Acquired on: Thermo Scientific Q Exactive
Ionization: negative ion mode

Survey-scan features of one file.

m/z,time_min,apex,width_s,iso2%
185.154,2.63,1.9e5,6,-
151.006,2.63,1.1e5,10,-
526.090,2.63,1.0e5,3,-
336.327,2.63,9.9e4,4,-
247.170,2.63,9.4e4,5,-
436.040,2.63,6.5e4,3,-
510.059,2.63,6.4e4,5,-
301.119,2.63,4.6e4,5,-
339.326,2.63,4.3e4,3,-
74.990,2.64,4.0e5,3,-
225.007,2.64,2.7e5,12,-
473.384,2.64,2.2e5,6,-
445.084,2.64,1.7e5,13,-
401.087,2.64,1.3e5,4,-
299.259,2.64,9.9e4,6,-
450.092,2.64,9.7e4,5,-
142.051,2.64,7.9e4,3,-
376.074,2.64,7.9e4,3,-
91.957,2.64,7.4e4,5,-
524.111,2.64,7.1e4,7,-
255.196,2.64,6.9e4,5,-
168.030,2.64,6.1e4,4,-
242.038,2.64,4.4e4,3,-
521.082,2.65,1.7e5,7,-
431.032,2.65,1.6e5,5,-
92.021,2.65,1.4e5,5,-
221.104,2.65,1.2e5,100,-
312.299,2.65,1.0e5,6,-
267.054,2.65,9.6e4,5,-
507.084,2.65,8.7e4,8,-
377.039,2.65,7.6e4,3,-
327.094,2.65,6.3e4,4,-
365.117,2.65,6.2e4,4,-
75.962,2.65,5.4e4,5,-
493.032,2.65,5.2e4,3,-
505.051,2.65,4.9e4,9,-
372.815,2.65,4.8e4,3,-
122.975,2.65,4.8e4,7,-
316.057,2.65,4.5e4,7,-
213.015,2.65,4.5e4,4,-
95.010,2.65,4.0e4,10,-
373.276,2.65,4.0e4,5,-
179.035,2.66,4.0e5,5,-
387.097,2.66,3.9e5,11,32
225.062,2.66,3.2e5,16,-
281.106,2.66,3.0e5,3,-
135.012,2.66,1.9e5,7,-
93.001,2.66,1.9e5,5,-
317.072,2.66,1.7e5,5,-
167.020,2.66,1.4e5,4,-
463.095,2.66,1.3e5,4,-
210.931,2.66,1.3e5,5,-
93.019,2.66,1.3e5,5,-
416.022,2.66,9.9e4,3,-
448.328,2.66,9.0e4,3,-
369.051,2.66,8.3e4,5,-
507.029,2.66,8.2e4,5,-
420.249,2.66,7.3e4,4,-
375.096,2.66,6.6e4,3,-
423.305,2.66,6.5e4,7,-
196.025,2.66,6.3e4,3,-
226.007,2.66,6.1e4,6,-
581.049,2.66,6.0e4,3,-
362.172,2.66,5.6e4,4,-
390.076,2.66,5.5e4,3,-
136.863,2.66,5.3e4,5,-
119.976,2.66,5.1e4,5,-
119.947,2.66,4.9e4,24,-
217.835,2.66,4.8e4,15,-
243.035,2.66,4.4e4,3,-
300.026,2.67,3.6e5,7,-
539.250,2.67,2.9e5,5,-
267.090,2.67,2.5e5,15,-
498.273,2.67,2.5e5,4,-
211.134,2.67,2.2e5,6,-
431.337,2.67,1.9e5,8,-
376.251,2.67,1.3e5,3,-
136.991,2.67,1.0e5,4,-
352.213,2.67,9.3e4,9,-
436.244,2.67,9.3e4,6,-
613.541,2.67,9.1e4,3,-
467.243,2.67,8.5e4,3,-
449.043,2.67,8.4e4,5,-
421.333,2.67,6.8e4,5,-
422.311,2.67,6.5e4,5,-
239.165,2.67,6.4e4,6,-
302.165,2.67,5.2e4,2,-
133.991,2.67,5.1e4,9,-
283.111,2.68,3.4e5,7,-
241.039,2.68,2.6e5,6,-
283.414,2.68,1.8e5,3,-
457.225,2.68,1.7e5,3,-
253.144,2.68,8.3e4,7,-
119.035,2.68,6.4e4,5,-
110.975,2.69,4.2e5,11,-
156.963,2.69,2.4e5,10,-
110.958,2.69,2.0e5,6,-
257.239,2.69,2.0e5,3,-
254.882,2.69,9.8e4,2,-
250.019,2.69,8.1e4,2,-
393.028,2.69,7.4e4,7,-
521.170,2.70,4.3e5,6,-
389.076,2.70,3.2e5,7,-
421.308,2.70,2.7e5,6,-
456.169,2.70,2.5e5,6,-
74.990,2.70,1.9e5,2,-
415.306,2.70,1.5e5,2,-
300.080,2.70,1.4e5,7,-
237.044,2.70,9.2e4,7,-
104.458,2.70,4.1e4,5,-
167.851,2.71,2.2e5,11,-
100.737,2.71,1.9e5,6,-
271.227,2.71,1.4e5,6,-
570.339,2.71,1.2e5,3,-
163.896,2.71,1.2e5,6,-
389.177,2.71,1.1e5,4,-
227.004,2.71,9.9e4,7,-
523.149,2.71,5.2e4,5,-
77.453,2.71,5.1e4,7,-
115.920,2.72,4.0e5,16,-
715.609,2.72,3.2e5,8,-
694.567,2.72,3.1e5,4,-
116.928,2.72,2.7e5,25,-
524.144,2.72,1.5e5,5,-
253.075,2.72,1.5e5,6,-
137.986,2.72,1.2e5,8,-
241.175,2.72,1.1e5,3,-
165.894,2.72,1.1e5,6,-
401.310,2.72,1.0e5,3,-
393.525,2.72,1.0e5,4,-
791.552,2.72,9.7e4,7,-
218.896,2.72,8.2e4,4,-
284.114,2.72,5.2e4,8,-
95.952,2.72,4.6e4,8,-
243.053,2.73,3.4e5,7,-
75.145,2.73,1.3e5,6,-
178.815,2.73,1.0e5,8,-
379.262,2.73,5.1e4,6,-
112.015,2.73,4.9e4,11,-
401.290,2.74,3.9e5,8,-
479.126,2.74,3.1e5,7,-
597.367,2.74,2.2e5,6,-
130.944,2.74,2.0e5,16,-
400.306,2.74,1.8e5,8,-
250.002,2.74,9.7e4,7,-
223.921,2.74,4.9e4,8,-
763.520,2.74,4.7e4,5,-
135.945,2.74,4.6e4,10,-
315.063,2.74,4.2e4,4,-
659.546,2.75,4.6e5,5,-
76.970,2.75,4.3e5,38,-
487.399,2.75,3.5e5,4,-
372.275,2.75,2.9e5,9,-
269.248,2.75,2.4e5,7,-
569.335,2.75,2.1e5,7,-
454.170,2.75,2.1e5,7,-
666.535,2.75,2.0e5,4,-
164.035,2.75,1.9e5,5,-
515.431,2.75,1.9e5,4,-
242.063,2.75,1.7e5,7,-
166.983,2.75,1.3e5,4,-
136.991,2.75,1.3e5,6,-
171.847,2.75,1.3e5,10,-
443.223,2.75,1.1e5,7,-
127.897,2.75,1.0e5,3,-
300.043,2.75,9.7e4,4,-
97.450,2.75,5.6e4,7,-
77.934,2.75,5.1e4,4,-
585.508,2.75,5.0e4,7,-
237.149,2.75,4.6e4,6,-
169.849,2.76,3.7e5,10,-
373.260,2.76,2.7e5,6,-
395.284,2.76,2.0e5,5,-
357.014,2.76,1.4e5,4,-
224.165,2.76,1.1e5,7,-
496.238,2.76,1.1e5,6,-
315.254,2.76,1.1e5,4,-
243.060,2.76,8.3e4,7,-
300.084,2.76,5.4e4,8,-
315.057,2.76,4.1e5,7,-
511.219,2.76,3.1e5,6,-
375.024,2.76,2.0e5,5,-
241.217,2.76,1.0e5,3,-
317.054,2.76,9.8e4,3,-
433.011,2.76,9.3e4,7,-
333.091,2.76,8.9e4,3,-
498.273,2.76,8.7e4,5,-
116.921,2.76,4.0e4,10,-
265.074,2.77,3.6e5,35,-
297.243,2.77,2.8e5,5,-
132.867,2.77,2.3e5,6,-
371.280,2.77,2.3e5,6,-
225.007,2.77,2.3e5,4,-
743.472,2.77,2.0e5,5,-
429.194,2.77,2.0e5,7,-
407.256,2.77,1.5e5,6,-
280.127,2.77,9.7e4,2,-
772.507,2.77,9.6e4,2,-
510.223,2.77,9.1e4,6,-
192.048,2.77,4.9e4,5,-
453.204,2.77,4.9e4,5,-
205.867,2.78,2.3e5,5,-
148.906,2.78,1.8e5,4,-
451.170,2.78,1.4e5,6,-
316.057,2.78,1.2e5,3,-
434.275,2.78,1.2e5,4,-
449.257,2.78,8.9e4,8,-
100.933,2.78,8.1e4,10,-
470.242,2.79,2.6e5,11,-
476.191,2.79,1.6e5,5,-
495.120,2.79,1.3e5,5,-
215.837,2.79,1.1e5,6,-
771.504,2.79,1.1e5,4,-
115.939,2.79,9.5e4,10,-
269.088,2.79,7.4e4,5,-
435.044,2.79,7.4e4,4,-
299.050,2.79,6.5e4,5,-
315.064,2.79,6.4e4,4,-
279.123,2.80,3.5e5,6,-
203.868,2.80,1.9e5,5,-
450.176,2.80,1.5e5,6,-
385.045,2.80,1.1e5,5,-
149.060,2.80,9.6e4,6,-
393.302,2.80,6.5e4,3,-
489.170,2.80,6.5e4,7,-
361.478,2.80,5.8e4,5,-
197.093,2.80,5.7e4,7,-
258.782,2.80,5.4e4,4,-
186.077,2.80,5.3e4,7,-
229.044,2.80,5.3e4,5,-
473.545,2.80,4.6e4,5,-
433.316,2.81,4.5e5,6,-
163.076,2.81,1.7e5,5,-
221.104,2.81,1.4e5,8,-
215.014,2.81,1.3e5,13,-
457.186,2.81,1.3e5,5,-
461.348,2.81,1.3e5,6,-
403.269,2.81,1.2e5,5,-
130.931,2.81,1.2e5,6,-
493.122,2.81,1.0e5,5,-
203.082,2.81,9.7e4,6,-
132.045,2.81,8.7e4,6,-
213.784,2.81,7.4e4,6,-
235.181,2.81,6.7e4,6,-
459.202,2.81,6.5e4,3,-
95.010,2.81,5.8e4,10,-
293.175,2.81,5.3e4,7,-
217.011,2.81,4.9e4,2,-
213.088,2.81,4.9e4,5,-
99.926,2.81,4.8e4,56,-
191.107,2.81,4.5e4,2,-
217.835,2.81,4.3e4,8,-
208.934,2.82,3.8e5,18,-
333.228,2.82,2.5e5,5,-
445.186,2.82,2.1e5,5,-
165.055,2.82,2.0e5,5,-
210.931,2.82,1.4e5,8,-
421.154,2.82,1.0e5,4,-
176.817,2.82,5.8e4,54,-
132.929,2.82,5.5e4,7,-
409.272,2.82,5.4e4,3,-
141.067,2.82,5.2e4,6,-
84.009,2.82,4.9e4,7,-
199.134,2.82,4.8e4,7,-
136.863,2.82,4.1e4,2,-
445.199,2.83,3.5e5,6,-
417.596,2.83,3.4e5,2,-
239.178,2.83,2.4e5,3,-
255.364,2.83,1.5e5,3,-
448.173,2.83,1.4e5,5,-
301.005,2.83,1.0e5,5,-
373.295,2.83,9.3e4,4,-
436.291,2.83,7.4e4,6,-
299.259,2.83,6.1e4,5,-
132.081,2.83,6.0e4,8,-
467.102,2.83,5.8e4,5,-
185.118,2.83,4.9e4,10,-
151.040,2.84,2.2e5,6,-
213.149,2.84,8.7e4,5,-
385.178,2.84,8.0e4,5,-
255.171,2.84,6.8e4,4,-
114.975,2.84,4.5e4,7,-
378.053,2.84,4.1e4,3,-
101.024,2.85,3.7e5,6,-
196.025,2.85,9.8e4,6,-
213.015,2.85,6.1e4,5,-
118.918,2.85,4.8e4,16,-
355.168,2.85,4.4e4,4,-
200.092,2.85,4.3e4,5,-
169.098,2.86,4.4e5,5,-
96.977,2.86,1.6e5,16,-
114.019,2.86,6.7e4,5,-
255.009,2.86,6.6e4,5,-
96.960,2.86,6.3e4,2,-
114.897,2.86,5.9e4,7,-
454.051,2.86,5.9e4,6,-
318.167,2.86,4.3e4,4,-
185.081,2.86,4.2e4,8,-
142.087,2.87,3.3e5,5,-
136.015,2.87,5.7e4,15,-
138.056,2.87,5.3e4,27,-
325.165,2.87,4.1e4,8,-
98.949,2.87,4.0e4,17,-
218.045,2.88,2.8e5,5,-
226.061,2.89,4.0e5,6,5
182.046,2.89,2.3e5,26,-
150.009,2.89,7.9e4,6,-
144.066,2.89,5.2e4,36,-
491.358,2.90,2.3e5,5,-
431.337,2.90,8.8e4,6,-
405.285,2.90,4.9e4,7,-
157.040,2.90,4.8e4,5,-
107.050,2.90,4.2e4,11,-
136.026,2.91,6.9e4,10,-
165.109,2.92,4.9e4,5,-
177.996,2.92,4.3e4,13,-
241.039,2.93,4.3e5,6,9
129.092,2.93,1.9e5,8,-
242.038,2.93,6.6e4,5,-
301.060,2.93,6.2e4,5,-
94.951,2.93,5.8e4,16,-
336.898,2.94,1.1e5,17,-
463.327,2.95,4.6e5,6,4
157.997,2.95,1.2e5,6,-
466.301,2.95,4.5e4,5,-
217.061,2.96,9.4e4,6,-
181.035,2.96,5.0e4,6,-
146.024,2.97,3.4e5,7,-
122.024,2.97,5.5e4,19,-
100.004,2.99,8.1e4,7,-
155.082,2.99,6.0e4,22,-
128.071,2.99,4.3e4,8,-
139.007,3.00,6.3e4,6,-
169.077,3.00,4.6e4,9,-
380.032,3.00,4.2e4,6,-
110.024,3.00,4.0e4,39,-
154.014,3.01,2.8e5,22,-
146.061,3.01,1.4e5,6,-
171.102,3.01,8.0e4,27,-
219.105,3.01,6.0e4,6,-
272.883,3.01,4.2e4,15,-
311.150,3.02,5.5e4,5,-
157.998,3.03,4.2e5,7,-
885.548,3.04,4.6e4,6,-
417.155,3.05,5.1e4,6,-
345.087,3.05,4.4e4,8,-
209.045,3.05,4.3e4,6,-
108.045,3.06,5.7e4,7,-
477.176,3.06,4.2e4,7,-
766.538,3.07,9.3e4,4,15
206.082,3.07,5.3e4,6,-
248.080,3.08,1.4e5,18,-
160.065,3.08,7.1e4,9,-
150.002,3.08,6.0e4,7,-
159.001,3.08,4.5e4,5,-
134.894,3.09,1.6e5,5,-
242.176,3.09,1.5e5,4,-
181.077,3.09,1.2e5,4,-
136.891,3.09,5.7e4,4,-
156.045,3.09,5.1e4,7,-
116.050,3.09,4.4e4,14,-
84.020,3.10,6.2e4,6,-
157.087,3.10,6.0e4,35,-
224.067,3.10,5.0e4,4,-
120.056,3.10,4.3e4,6,-
157.998,3.11,3.0e5,4,-
158.125,3.11,2.9e5,2,-
98.024,3.11,2.3e5,33,18
85.029,3.11,1.8e5,9,-
92.025,3.11,1.4e5,6,-
167.061,3.11,1.0e5,4,-
222.052,3.11,7.0e4,5,-
71.013,3.11,6.7e4,9,-
250.981,3.11,6.3e4,9,-
95.010,3.11,6.1e4,8,-
208.934,3.12,2.8e5,7,-
172.040,3.12,2.2e5,6,-
406.167,3.12,2.1e5,11,-
224.165,3.12,2.0e5,7,-
91.022,3.12,1.5e5,5,-
210.931,3.12,1.1e5,7,-
137.024,3.12,1.1e5,6,-
93.034,3.12,1.1e5,11,-
239.032,3.12,8.3e4,5,-
241.073,3.12,7.5e4,6,-
94.951,3.12,7.0e4,7,-
167.020,3.12,6.6e4,6,-
286.912,3.12,6.4e4,8,-
235.181,3.12,6.2e4,4,-
242.007,3.12,5.7e4,4,-
117.055,3.12,4.3e4,21,-
149.001,3.13,2.2e5,4,-
125.899,3.13,2.2e5,16,-
242.103,3.13,6.4e4,7,-
135.031,3.13,4.3e4,21,-
186.077,3.13,4.0e4,9,-
127.897,3.14,1.3e5,14,-
102.038,3.14,4.3e4,50,-
113.035,3.15,4.5e4,26,-
125.900,3.16,3.3e5,14,-
